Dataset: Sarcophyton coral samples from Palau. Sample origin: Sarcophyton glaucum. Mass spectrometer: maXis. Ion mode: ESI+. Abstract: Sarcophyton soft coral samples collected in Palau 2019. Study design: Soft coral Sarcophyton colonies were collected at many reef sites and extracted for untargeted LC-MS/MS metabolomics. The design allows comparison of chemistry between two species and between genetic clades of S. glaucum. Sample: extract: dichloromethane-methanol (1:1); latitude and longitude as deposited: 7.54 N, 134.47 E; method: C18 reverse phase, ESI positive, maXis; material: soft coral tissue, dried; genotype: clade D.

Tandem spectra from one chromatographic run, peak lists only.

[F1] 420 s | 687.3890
232.1257 (15), 325.1291 (16), 339.1836 (30), 353.1619 (16), 355.1786 (100), 356.1821 (28), 357.1932 (30), 371.1736 (47), 372.1789 (15), 373.1895 (41), 387.1695 (13), 389.1864 (13), 685.3819 (33), 687.3869 (84)

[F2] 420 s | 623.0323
184.0527 (11), 331.9424 (11), 351.9511 (6), 393.9633 (15), 413.9701 (10), 415.9651 (11), 455.9814 (16), 457.9766 (5), 475.9882 (17), 477.9845 (29), 540.0044 (83), 541.0062 (10), 558.0143 (27), 623.0322 (100)

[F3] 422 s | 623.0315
184.0523 (8), 331.9426 (10), 351.9510 (6), 393.9638 (18), 413.9695 (13), 415.9650 (13), 455.9822 (16), 457.9789 (6), 475.9896 (20), 477.9854 (34), 540.0038 (85), 541.0058 (8), 558.0157 (27), 623.0323 (100)

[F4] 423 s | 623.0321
289.9305 (6), 331.9442 (10), 351.9497 (8), 353.9454 (5), 393.9628 (17), 413.9700 (13), 415.9656 (13), 455.9818 (16), 475.9893 (16), 477.9849 (32), 540.0031 (89), 541.0070 (7), 558.0153 (27), 623.0319 (100)

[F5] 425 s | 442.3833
84.9955 (91), 85.9985 (3), 107.0551 (4), 121.0715 (3), 144.0753 (8), 145.0756 (4), 147.0926 (4), 159.0952 (3), 183.0931 (3), 264.2577 (4), 281.2719 (5), 383.3088 (13), 399.2128 (3), 442.3834 (100)

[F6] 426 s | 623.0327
184.0516 (6), 331.9439 (9), 351.9518 (6), 393.9629 (17), 413.9711 (10), 415.9648 (10), 455.9823 (14), 457.9766 (5), 475.9894 (15), 477.9850 (32), 540.0034 (82), 541.0058 (7), 558.0157 (25), 623.0323 (100)

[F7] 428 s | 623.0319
289.9297 (6), 331.9448 (10), 351.9509 (7), 393.9631 (17), 413.9711 (11), 415.9670 (11), 455.9824 (16), 457.9770 (6), 475.9900 (18), 477.9855 (33), 540.0040 (77), 541.0056 (11), 558.0160 (26), 623.0319 (100)

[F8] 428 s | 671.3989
163.0525 (8), 297.1707 (11), 314.1996 (10), 337.1679 (7), 338.1745 (7), 339.1817 (14), 341.1963 (5), 355.1790 (26), 356.2126 (100), 357.2128 (28), 371.1748 (9), 373.1890 (7), 669.3788 (25), 671.3940 (45)

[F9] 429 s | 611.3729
119.0566 (18), 145.0760 (18), 159.0925 (15), 163.0526 (41), 177.0689 (17), 189.0704 (20), 201.0715 (31), 241.1043 (15), 251.1639 (20), 269.1759 (24), 279.1610 (32), 297.1715 (100), 298.1759 (22), 593.3641 (17)

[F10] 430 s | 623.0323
289.9307 (5), 331.9442 (9), 351.9498 (8), 393.9637 (19), 413.9700 (12), 415.9651 (12), 455.9824 (18), 457.9774 (6), 475.9889 (18), 477.9853 (32), 540.0035 (88), 541.0066 (8), 558.0148 (28), 623.0316 (100)

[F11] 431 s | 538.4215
86.0631 (10), 104.0763 (100), 105.0805 (7), 124.9720 (19), 166.0402 (4), 184.0517 (71), 185.0561 (5), 538.4206 (84)

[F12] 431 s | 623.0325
289.9303 (5), 331.9439 (11), 351.9511 (6), 393.9629 (19), 413.9696 (11), 415.9653 (10), 455.9816 (15), 457.9774 (5), 475.9890 (19), 477.9851 (31), 540.0032 (83), 541.0057 (9), 558.0144 (30), 623.0312 (100)
